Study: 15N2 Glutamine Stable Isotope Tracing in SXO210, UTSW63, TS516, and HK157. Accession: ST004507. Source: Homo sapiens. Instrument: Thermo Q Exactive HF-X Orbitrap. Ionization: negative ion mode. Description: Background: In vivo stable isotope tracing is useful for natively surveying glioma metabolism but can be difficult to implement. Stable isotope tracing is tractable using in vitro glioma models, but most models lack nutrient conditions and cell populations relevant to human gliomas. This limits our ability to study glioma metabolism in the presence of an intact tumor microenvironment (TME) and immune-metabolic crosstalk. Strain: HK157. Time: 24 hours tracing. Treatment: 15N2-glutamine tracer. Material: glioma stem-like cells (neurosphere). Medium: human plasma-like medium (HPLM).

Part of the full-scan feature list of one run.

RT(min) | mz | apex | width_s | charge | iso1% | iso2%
1.09 | 163.061 | 4.3e5 | 3 | - | - | -
1.09 | 218.986 | 2.3e5 | 7 | - | - | -
1.09 | 96.960 | 2.2e5 | 14 | - | - | -
1.09 | 301.166 | 1.4e5 | 9 | - | - | -
1.09 | 160.935 | 1.1e5 | 21 | - | - | -
1.11 | 416.021 | 7.7e5 | 8 | - | - | -
1.11 | 788.545 | 6.8e5 | 16 | 1 | 44 | -
1.11 | 205.159 | 5.6e5 | 7 | 1 | 9 | -
1.11 | 321.174 | 5.5e5 | 9 | - | - | -
1.11 | 435.957 | 5.1e5 | 6 | - | - | -
1.11 | 473.282 | 4.7e5 | 8 | 1 | 33 | -
1.11 | 220.083 | 4.1e5 | 11 | - | - | -
1.11 | 293.179 | 4.1e5 | 10 | - | - | -
1.11 | 269.212 | 3.9e5 | 11 | - | - | -
1.11 | 279.163 | 3.8e5 | 8 | - | - | -
1.11 | 213.018 | 3.5e5 | 6 | - | - | -
1.11 | 212.979 | 3.3e5 | 6 | - | - | -
1.11 | 750.544 | 3.2e5 | 8 | 1 | 44 | -
1.11 | 838.561 | 3.2e5 | 15 | 1 | 39 | -
1.11 | 816.576 | 3.1e5 | 15 | - | - | -
1.11 | 309.174 | 3.0e5 | 9 | - | - | -
1.11 | 251.201 | 3.0e5 | 9 | - | - | -
1.11 | 171.102 | 2.9e5 | 19 | - | - | -
1.11 | 722.513 | 2.8e5 | 10 | - | - | -
1.11 | 336.327 | 2.7e5 | 5 | - | - | -
1.11 | 239.201 | 2.7e5 | 9 | - | - | -
1.11 | 239.059 | 2.6e5 | 9 | - | - | -
1.11 | 299.259 | 2.5e5 | 15 | - | - | -
1.11 | 861.550 | 2.5e5 | 11 | - | - | -
1.11 | 786.529 | 2.4e5 | 16 | - | - | -
1.11 | 267.233 | 2.3e5 | 11 | - | - | -
1.11 | 224.850 | 2.0e5 | 19 | - | - | -
1.11 | 226.181 | 2.0e5 | 14 | - | - | -
1.11 | 269.131 | 2.0e5 | 7 | - | - | -
1.11 | 211.134 | 1.9e5 | 8 | - | - | -
1.11 | 417.322 | 1.9e5 | 3 | - | - | -
1.11 | 889.572 | 1.8e5 | 10 | - | - | -
1.11 | 277.217 | 1.8e5 | 10 | - | - | -
1.11 | 764.523 | 1.7e5 | 15 | - | - | -
1.11 | 367.358 | 1.7e5 | 10 | - | - | -
1.11 | 160.015 | 1.7e5 | 5 | - | - | -
1.11 | 659.412 | 1.7e5 | 17 | - | - | -
1.11 | 323.168 | 1.6e5 | 3 | - | - | -
1.11 | 351.220 | 1.5e5 | 16 | - | - | -
1.11 | 509.288 | 1.5e5 | 11 | - | - | -
1.11 | 348.038 | 1.5e5 | 23 | - | - | -
1.11 | 767.542 | 1.4e5 | 16 | - | - | -
1.11 | 863.565 | 1.4e5 | 8 | - | - | -
1.11 | 780.591 | 1.4e5 | 10 | - | - | -
1.11 | 117.928 | 1.3e5 | 9 | - | - | -
1.11 | 792.576 | 1.3e5 | 14 | 1 | 54 | -
1.11 | 761.517 | 1.3e5 | 9 | - | - | -
1.11 | 753.563 | 1.3e5 | 16 | - | - | -
1.11 | 395.389 | 1.2e5 | 11 | - | - | -
1.11 | 842.590 | 1.1e5 | 11 | 1 | 70 | -
1.11 | 199.134 | 1.1e5 | 9 | - | - | -
1.11 | 233.154 | 1.0e5 | 9 | - | - | -
1.11 | 323.189 | 1.0e5 | 6 | - | - | -
1.11 | 307.264 | 1.0e5 | 10 | - | - | -
1.11 | 275.168 | 1.0e5 | 8 | - | - | -
1.11 | 745.558 | 1.0e5 | 18 | - | - | -
1.11 | 70.817 | 1.0e5 | 11 | - | - | -
1.11 | 87.047 | 9.9e4 | 17 | - | - | -
1.11 | 726.544 | 9.8e4 | 13 | - | - | -
1.11 | 163.076 | 9.7e4 | 15 | - | - | -
1.11 | 421.226 | 9.6e4 | 7 | - | - | -
1.11 | 405.249 | 8.5e4 | 7 | - | - | -
1.11 | 337.205 | 7.2e4 | 14 | - | - | -
1.11 | 195.139 | 6.4e4 | 8 | - | - | -
1.11 | 214.189 | 5.3e4 | 14 | - | - | -
1.12 | 89.024 | 2.1e5 | 61 | - | - | -
1.12 | 277.184 | 1.6e5 | 11 | - | - | -
1.12 | 740.523 | 1.3e5 | 6 | - | - | -
1.12 | 845.610 | 1.2e5 | 11 | 1 | 55 | -
1.12 | 913.581 | 1.2e5 | 13 | - | - | -
1.12 | 768.554 | 1.1e5 | 15 | - | - | -
1.12 | 337.236 | 1.1e5 | 14 | - | - | -
1.12 | 187.097 | 1.1e5 | 21 | - | - | -
1.12 | 127.003 | 1.0e5 | 21 | - | - | -
1.12 | 813.548 | 9.0e4 | 15 | - | - | -
1.12 | 111.009 | 8.1e4 | 19 | - | - | -
1.12 | 126.019 | 7.7e4 | 40 | - | - | -
1.12 | 114.934 | 5.7e4 | 15 | - | - | -
1.14 | 118.004 | 4.5e5 | 178 | - | - | -
1.14 | 305.248 | 1.7e5 | 13 | - | - | -
1.14 | 218.010 | 1.1e5 | 166 | - | - | -
1.14 | 255.257 | 9.1e4 | 16 | - | - | -
1.14 | 137.024 | 8.5e4 | 7 | - | - | -
1.14 | 309.280 | 8.5e4 | 9 | - | - | -
1.14 | 276.069 | 7.1e4 | 7 | - | - | -
1.14 | 71.014 | 6.6e4 | 8 | - | - | -
1.16 | 255.310 | 3.6e5 | 13 | - | - | -
1.16 | 255.242 | 2.4e5 | 11 | - | - | -
1.16 | 165.041 | 2.3e5 | 10 | - | - | -
1.16 | 236.096 | 2.0e5 | 8 | - | - | -
1.16 | 283.355 | 1.9e5 | 13 | - | - | -
1.16 | 283.271 | 1.7e5 | 10 | - | - | -
1.16 | 283.276 | 1.2e5 | 13 | - | - | -
1.16 | 397.226 | 9.1e4 | 13 | - | - | -
1.16 | 88.040 | 8.9e4 | 16 | - | - | -
1.16 | 794.571 | 7.7e4 | 11 | - | - | -
1.16 | 284.258 | 6.7e4 | 11 | - | - | -
1.16 | 307.195 | 6.2e4 | 11 | - | - | -
1.18 | 211.056 | 7.8e5 | 7 | - | - | -
1.18 | 255.156 | 7.3e5 | 10 | 1 | 16 | -
1.18 | 888.569 | 5.2e5 | 11 | - | - | -
1.18 | 840.576 | 4.9e5 | 15 | 1 | 54 | -
1.18 | 283.175 | 4.1e5 | 11 | - | - | -
1.18 | 819.595 | 3.7e5 | 16 | - | - | -
1.18 | 760.513 | 3.4e5 | 11 | - | - | -
1.18 | 213.186 | 3.2e5 | 13 | - | - | -
1.18 | 761.581 | 3.2e5 | 22 | 1 | 46 | -
1.18 | 225.186 | 3.0e5 | 11 | - | - | -
1.18 | 836.545 | 2.9e5 | 11 | 1 | 42 | -
1.18 | 883.534 | 2.7e5 | 10 | 1 | 58 | -
1.18 | 744.555 | 2.2e5 | 15 | - | - | -
1.18 | 271.228 | 2.2e5 | 16 | - | - | -
1.18 | 251.141 | 2.0e5 | 9 | - | - | -
1.18 | 817.580 | 2.0e5 | 10 | - | - | -
1.18 | 835.534 | 1.9e5 | 11 | - | - | -
1.18 | 812.545 | 1.8e5 | 11 | - | - | -
1.18 | 239.095 | 1.7e5 | 9 | - | - | -
1.18 | 353.200 | 1.7e5 | 10 | - | - | -
1.18 | 270.252 | 1.6e5 | 13 | - | - | -
1.18 | 317.250 | 1.4e5 | 10 | - | - | -
1.18 | 157.999 | 1.4e5 | 41 | - | - | -
1.18 | 859.534 | 1.4e5 | 10 | - | - | -
1.18 | 862.554 | 1.3e5 | 8 | - | - | -
1.18 | 714.508 | 1.3e5 | 16 | - | - | -
1.18 | 834.528 | 1.3e5 | 10 | - | - | -
1.18 | 787.532 | 1.2e5 | 17 | - | - | -
1.18 | 166.016 | 1.1e5 | 61 | - | - | -
1.18 | 810.529 | 9.8e4 | 16 | - | - | -
1.18 | 299.201 | 9.7e4 | 11 | - | - | -
1.18 | 204.088 | 8.2e4 | 9 | - | - | -
1.18 | 85.999 | 8.2e4 | 19 | - | - | -
1.18 | 773.533 | 7.5e4 | 14 | - | - | -
1.18 | 765.527 | 7.5e4 | 11 | - | - | -
1.18 | 311.067 | 7.3e4 | 10 | - | - | -
1.18 | 186.113 | 6.7e4 | 11 | - | - | -
1.18 | 321.210 | 6.4e4 | 10 | - | - | -
1.18 | 143.035 | 6.4e4 | 36 | - | - | -
1.18 | 230.032 | 6.3e4 | 34 | - | - | -
1.18 | 297.147 | 6.0e4 | 8 | - | - | -
1.18 | 847.626 | 4.0e4 | 7 | - | - | -
1.20 | 255.239 | 2.9e5 | 10 | - | - | -
1.20 | 251.032 | 2.5e5 | 184 | - | - | -
1.20 | 237.080 | 1.5e5 | 11 | - | - | -
1.20 | 155.071 | 1.2e5 | 11 | - | - | -
1.20 | 93.009 | 1.1e5 | 64 | - | - | -
1.20 | 291.200 | 9.8e4 | 11 | - | - | -
1.20 | 276.613 | 8.7e4 | 19 | - | - | -
1.20 | 758.497 | 8.1e4 | 11 | - | - | -
1.20 | 167.994 | 7.6e4 | 39 | - | - | -
1.20 | 769.558 | 7.3e4 | 15 | - | - | -
1.20 | 113.061 | 7.0e4 | 16 | - | - | -
1.20 | 386.977 | 7.0e4 | 32 | - | - | -
1.20 | 379.252 | 7.0e4 | 16 | - | - | -
1.20 | 95.952 | 6.7e4 | 9 | - | - | -
1.20 | 313.238 | 5.4e4 | 17 | - | - | -
1.20 | 345.281 | 5.1e4 | 13 | - | - | -
1.22 | 185.154 | 5.5e5 | 9 | 1 | 12 | -
1.22 | 101.024 | 2.5e5 | 75 | - | - | -
1.22 | 162.982 | 2.1e5 | 6 | - | - | -
1.22 | 269.139 | 1.6e5 | 11 | - | - | -
1.22 | 118.992 | 1.2e5 | 8 | - | - | -
1.22 | 221.131 | 1.2e5 | 9 | - | - | -
1.22 | 145.015 | 1.1e5 | 13 | - | - | -
1.22 | 102.019 | 9.8e4 | 37 | - | - | -
1.22 | 228.018 | 8.8e4 | 7 | - | - | -
1.22 | 256.313 | 8.5e4 | 11 | - | - | -
1.22 | 197.154 | 7.8e4 | 11 | - | - | -
1.22 | 227.165 | 7.4e4 | 11 | - | - | -
1.22 | 74.025 | 7.3e4 | 14 | - | - | -
1.22 | 765.547 | 5.0e4 | 11 | - | - | -
1.24 | 125.001 | 4.2e5 | 9 | - | - | -
1.24 | 245.935 | 3.3e5 | 8 | - | - | -
1.24 | 114.936 | 1.5e5 | 23 | - | - | -
1.24 | 145.050 | 1.3e5 | 17 | - | - | -
1.24 | 421.942 | 1.1e5 | 9 | - | - | -
1.24 | 252.016 | 1.1e5 | 36 | - | - | -
1.24 | 241.181 | 7.9e4 | 10 | - | - | -
1.24 | 113.024 | 7.0e4 | 40 | - | - | -
1.24 | 137.012 | 6.1e4 | 36 | - | - | -
1.24 | 660.416 | 6.0e4 | 22 | - | - | -
1.24 | 237.124 | 5.9e4 | 7 | - | - | -
1.26 | 99.045 | 6.7e4 | 13 | - | - | -
1.26 | 101.079 | 5.5e4 | 39 | - | - | -
1.26 | 204.103 | 4.2e4 | 9 | - | - | -
1.26 | 77.014 | 4.0e4 | 23 | - | - | -
1.26 | 127.076 | 3.6e4 | 7 | - | - | -
1.28 | 96.970 | 2.2e5 | 40 | - | - | -
1.28 | 125.025 | 2.1e5 | 10 | - | - | -
1.28 | 165.979 | 1.6e5 | 8 | - | - | -
1.28 | 244.137 | 1.3e5 | 11 | - | - | -
1.28 | 223.064 | 1.0e5 | 16 | - | - | -
1.28 | 185.082 | 5.5e4 | 22 | - | - | -
1.28 | 127.040 | 5.5e4 | 21 | - | - | -
1.28 | 105.017 | 4.0e4 | 8 | - | - | -
1.28 | 187.026 | 3.6e4 | 8 | - | - | -
1.30 | 170.028 | 3.4e5 | 9 | 1 | 17 | -
1.30 | 384.959 | 1.6e5 | 16 | - | - | -
1.30 | 75.009 | 1.5e5 | 34 | - | - | -
1.30 | 213.149 | 1.1e5 | 10 | - | - | -
1.30 | 96.009 | 8.4e4 | 32 | - | - | -
1.30 | 687.545 | 8.3e4 | 16 | - | - | -
1.30 | 236.105 | 6.7e4 | 18 | - | - | -
1.30 | 180.024 | 6.6e4 | 20 | - | - | -
1.30 | 141.923 | 5.4e4 | 34 | - | - | -
1.30 | 818.556 | 4.3e4 | 7 | - | - | -
1.32 | 181.015 | 7.3e5 | 56 | 1 | 10 | -
1.32 | 232.037 | 3.4e5 | 176 | - | - | -
1.32 | 348.275 | 1.3e5 | 20 | - | - | -
1.32 | 253.144 | 1.0e5 | 13 | - | - | -
1.32 | 236.078 | 1.0e5 | 15 | - | - | -
1.32 | 209.154 | 9.2e4 | 10 | - | - | -
1.32 | 315.254 | 7.5e4 | 16 | - | - | -
1.32 | 222.975 | 6.4e4 | 32 | - | - | -
1.32 | 89.043 | 5.8e4 | 26 | - | - | -
1.32 | 160.999 | 5.7e4 | 33 | - | - | -
1.32 | 225.080 | 5.6e4 | 10 | - | - | -
1.32 | 165.007 | 3.8e4 | 11 | - | - | -
1.33 | 72.993 | 7.6e5 | 27 | - | - | -
1.33 | 276.111 | 2.8e5 | 29 | - | - | -
1.33 | 160.015 | 2.0e5 | 22 | - | - | -
1.33 | 225.007 | 9.8e4 | 9 | - | - | -
1.33 | 153.055 | 7.6e4 | 8 | - | - | -
1.33 | 137.024 | 7.2e4 | 8 | - | - | -
1.33 | 616.471 | 6.1e4 | 32 | - | - | -
1.33 | 194.103 | 5.9e4 | 8 | - | - | -
1.35 | 151.040 | 1.2e5 | 11 | - | - | -
1.35 | 197.040 | 8.5e4 | 8 | - | - | -
1.35 | 212.075 | 6.4e4 | 39 | - | - | -
1.35 | 206.011 | 4.3e4 | 11 | - | - | -
1.37 | 249.032 | 1.4e5 | 9 | - | - | -
1.37 | 351.038 | 9.5e4 | 24 | - | - | -
1.37 | 699.497 | 5.7e4 | 9 | - | - | -
1.37 | 101.042 | 5.3e4 | 38 | - | - | -
1.39 | 384.986 | 1.1e5 | 20 | - | - | -
1.39 | 157.159 | 4.1e4 | 9 | - | - | -
1.41 | 193.099 | 4.6e5 | 13 | - | - | -
1.41 | 137.027 | 2.2e5 | 7 | - | - | -
1.41 | 146.024 | 1.6e5 | 10 | - | - | -
1.41 | 478.390 | 7.0e4 | 18 | - | - | -
1.41 | 225.024 | 6.0e4 | 33 | - | - | -
1.43 | 450.358 | 2.3e5 | 45 | - | - | -
1.43 | 258.028 | 1.2e5 | 14 | - | - | -
1.43 | 138.941 | 5.4e4 | 18 | - | - | -
1.43 | 244.982 | 4.8e4 | 10 | - | - | -
1.43 | 142.051 | 4.7e4 | 14 | - | - | -
1.43 | 235.984 | 4.2e4 | 14 | - | - | -
1.45 | 209.094 | 1.4e5 | 8 | - | - | -
1.45 | 283.048 | 8.3e4 | 26 | - | - | -
1.45 | 185.998 | 7.3e4 | 11 | - | - | -
1.45 | 88.048 | 4.3e4 | 25 | - | - | -
1.47 | 136.044 | 8.5e4 | 13 | - | - | -
1.47 | 240.016 | 5.0e4 | 9 | - | - | -
1.49 | 138.019 | 2.8e5 | 8 | - | - | -
1.49 | 224.852 | 1.3e5 | 14 | - | - | -
1.49 | 136.948 | 8.4e4 | 39 | - | - | -
1.49 | 199.134 | 8.0e4 | 17 | - | - | -
1.49 | 150.002 | 7.0e4 | 21 | - | - | -
1.49 | 186.077 | 5.9e4 | 21 | - | - | -
1.49 | 379.216 | 5.4e4 | 22 | - | - | -
1.49 | 183.102 | 5.2e4 | 13 | - | - | -
1.49 | 139.015 | 5.0e4 | 7 | - | - | -
1.49 | 105.017 | 4.9e4 | 14 | - | - | -
1.49 | 162.019 | 4.8e4 | 8 | - | - | -
1.51 | 221.082 | 1.8e5 | 9 | - | - | -
1.51 | 332.174 | 5.5e4 | 13 | - | - | -
1.51 | 367.046 | 4.3e4 | 16 | - | - | -
1.53 | 169.015 | 2.0e5 | 179 | - | - | -
1.53 | 321.220 | 1.2e5 | 37 | - | - | -
1.53 | 204.005 | 9.0e4 | 36 | - | - | -
1.53 | 163.015 | 6.8e4 | 25 | - | - | -
1.53 | 126.031 | 5.8e4 | 32 | - | - | -
1.53 | 130.957 | 5.0e4 | 22 | - | - | -
1.55 | 179.021 | 6.9e5 | 157 | - | - | -
1.55 | 160.010 | 3.3e5 | 53 | - | - | -
1.55 | 88.004 | 1.8e5 | 40 | - | - | -
1.55 | 225.110 | 1.1e5 | 8 | - | - | -
1.55 | 239.095 | 1.0e5 | 10 | - | - | -
1.55 | 110.007 | 1.0e5 | 33 | - | - | -
1.55 | 255.310 | 5.4e4 | 11 | - | - | -
1.55 | 109.025 | 4.1e4 | 16 | - | - | -
1.56 | 143.139 | 4.2e5 | 11 | 1 | 8 | -
1.56 | 143.104 | 2.8e5 | 8 | - | - | -
1.56 | 168.031 | 2.2e5 | 182 | - | - | -
1.56 | 143.104 | 2.1e5 | 7 | - | - | -
1.56 | 167.020 | 1.9e5 | 40 | - | - | -
1.56 | 132.923 | 9.4e4 | 38 | - | - | -
1.56 | 143.117 | 6.6e4 | 7 | - | - | -
1.56 | 173.515 | 6.0e4 | 13 | - | - | -
1.56 | 241.084 | 5.0e4 | 6 | - | - | -
1.56 | 174.964 | 3.5e4 | 8 | - | - | -
1.58 | 143.076 | 4.1e5 | 8 | - | - | -
1.58 | 160.015 | 2.5e5 | 7 | - | - | -
1.58 | 168.949 | 2.2e5 | 8 | - | - | -
1.58 | 195.042 | 1.7e5 | 39 | - | - | -
1.58 | 143.071 | 1.6e5 | 13 | - | - | -
1.58 | 464.314 | 1.5e5 | 29 | - | - | -
1.58 | 134.996 | 9.3e4 | 20 | - | - | -
1.58 | 127.003 | 9.1e4 | 20 | - | - | -
1.58 | 135.031 | 6.1e4 | 32 | - | - | -
1.58 | 185.057 | 6.0e4 | 10 | - | - | -
1.58 | 283.354 | 5.8e4 | 7 | - | - | -
1.58 | 115.920 | 4.1e4 | 6 | - | - | -
1.58 | 122.025 | 3.9e4 | 5 | - | - | -
1.60 | 270.207 | 3.1e5 | 15 | - | - | -
1.60 | 169.030 | 2.4e5 | 9 | - | - | -
1.60 | 125.025 | 2.4e5 | 9 | - | - | -
1.60 | 94.997 | 2.2e5 | 32 | - | - | -
1.60 | 145.999 | 2.0e5 | 61 | - | - | -
1.60 | 143.111 | 1.5e5 | 11 | - | - | -
1.60 | 385.113 | 1.3e5 | 13 | - | - | -
1.60 | 114.936 | 1.2e5 | 6 | - | - | -
1.60 | 136.044 | 9.0e4 | 34 | - | - | -
1.60 | 186.041 | 5.8e4 | 37 | - | - | -
1.60 | 115.015 | 5.7e4 | 21 | - | - | -
1.60 | 182.988 | 5.5e4 | 32 | - | - | -
1.60 | 225.080 | 5.3e4 | 7 | - | - | -
1.60 | 229.111 | 4.3e4 | 17 | - | - | -
1.60 | 101.981 | 3.8e4 | 7 | - | - | -
1.62 | 187.134 | 2.0e5 | 9 | - | - | -
1.62 | 329.233 | 1.3e5 | 17 | - | - | -
1.62 | 74.033 | 6.4e4 | 11 | - | - | -
1.62 | 135.974 | 4.8e4 | 16 | - | - | -
1.62 | 203.021 | 4.6e4 | 10 | - | - | -
1.62 | 810.528 | 4.5e4 | 6 | - | - | -
1.62 | 117.055 | 3.8e4 | 7 | - | - | -
1.64 | 139.938 | 1.5e5 | 36 | - | - | -
1.64 | 133.004 | 1.4e5 | 58 | - | - | -
1.64 | 384.957 | 6.7e4 | 8 | - | - | -
1.64 | 214.939 | 4.6e4 | 15 | - | - | -
1.64 | 90.010 | 4.4e4 | 13 | - | - | -
1.64 | 168.050 | 3.7e4 | 10 | - | - | -
1.66 | 121.031 | 6.3e5 | 57 | - | - | -
1.66 | 160.015 | 2.3e5 | 59 | - | - | -
1.66 | 173.957 | 1.7e5 | 37 | - | - | -
1.66 | 146.966 | 1.4e5 | 21 | - | - | -
1.66 | 384.986 | 1.0e5 | 8 | - | - | -
1.66 | 119.947 | 9.4e4 | 13 | - | - | -
1.66 | 159.031 | 8.8e4 | 11 | - | - | -
1.66 | 185.118 | 8.5e4 | 21 | - | - | -
1.66 | 462.299 | 8.0e4 | 31 | - | - | -
1.66 | 110.036 | 8.0e4 | 21 | - | - | -
1.66 | 99.009 | 7.9e4 | 30 | - | - | -
1.66 | 176.010 | 5.4e4 | 37 | - | - | -
1.66 | 91.040 | 5.3e4 | 8 | - | - | -
1.66 | 168.913 | 5.3e4 | 5 | - | - | -
1.66 | 137.996 | 5.0e4 | 7 | - | - | -
1.66 | 254.961 | 5.0e4 | 15 | - | - | -
1.66 | 154.966 | 4.5e4 | 26 | - | - | -
1.66 | 187.026 | 3.8e4 | 15 | - | - | -
1.66 | 206.010 | 3.6e4 | 7 | - | - | -
1.68 | 329.190 | 3.7e5 | 15 | - | - | -
1.68 | 197.010 | 3.6e5 | 58 | - | - | -
1.68 | 96.977 | 3.1e5 | 30 | - | - | -
1.68 | 94.963 | 2.1e5 | 47 | - | - | -
1.68 | 342.228 | 1.7e5 | 14 | - | - | -
1.68 | 165.013 | 1.5e5 | 44 | - | - | -
1.68 | 480.309 | 1.1e5 | 37 | - | - | -
1.68 | 136.991 | 1.1e5 | 36 | - | - | -
1.68 | 256.191 | 7.8e4 | 11 | - | - | -
1.68 | 154.063 | 5.6e4 | 6 | - | - | -
1.68 | 452.338 | 5.6e4 | 15 | - | - | -
1.68 | 228.983 | 5.3e4 | 23 | - | - | -
1.68 | 215.021 | 4.8e4 | 5 | - | - | -
1.68 | 140.986 | 4.0e4 | 10 | - | - | -
1.70 | 289.101 | 6.5e5 | 10 | 1 | 16 | -
1.70 | 95.980 | 4.7e5 | 46 | - | - | -
1.70 | 153.020 | 1.8e5 | 58 | - | - | -
1.70 | 224.852 | 1.5e5 | 21 | - | - | -
1.70 | 184.938 | 7.0e4 | 9 | - | - | -
1.70 | 204.913 | 5.6e4 | 22 | - | - | -
1.70 | 172.929 | 5.5e4 | 15 | - | - | -
1.72 | 200.129 | 4.6e5 | 8 | - | - | -
1.72 | 80.965 | 3.4e5 | 6 | - | - | -
1.72 | 248.973 | 2.7e5 | 63 | - | - | -
1.72 | 195.079 | 1.4e5 | 7 | - | - | -
1.72 | 164.994 | 1.1e5 | 150 | - | - | -
1.72 | 262.095 | 9.1e4 | 3 | - | - | -
1.72 | 198.954 | 8.7e4 | 19 | - | - | -
1.72 | 344.244 | 7.9e4 | 10 | - | - | -
1.74 | 171.102 | 6.7e5 | 9 | - | - | -
1.74 | 206.013 | 3.0e5 | 9 | - | - | -
1.74 | 87.020 | 1.2e5 | 28 | - | - | -
1.74 | 224.034 | 1.2e5 | 47 | - | - | -
1.74 | 230.045 | 8.3e4 | 28 | - | - | -
1.76 | 165.979 | 4.0e5 | 6 | - | - | -
1.76 | 100.940 | 2.8e5 | 6 | - | - | -
1.76 | 183.926 | 1.9e5 | 9 | - | - | -
1.76 | 332.173 | 1.5e5 | 11 | - | - | -
1.76 | 126.009 | 1.2e5 | 11 | - | - | -
1.76 | 255.589 | 9.2e4 | 19 | - | - | -
1.76 | 116.035 | 9.1e4 | 53 | - | - | -
1.76 | 156.005 | 8.7e4 | 39 | - | - | -
1.76 | 158.911 | 8.3e4 | 29 | - | - | -
1.76 | 77.631 | 6.4e4 | 13 | - | - | -
1.76 | 71.014 | 6.4e4 | 11 | - | - | -
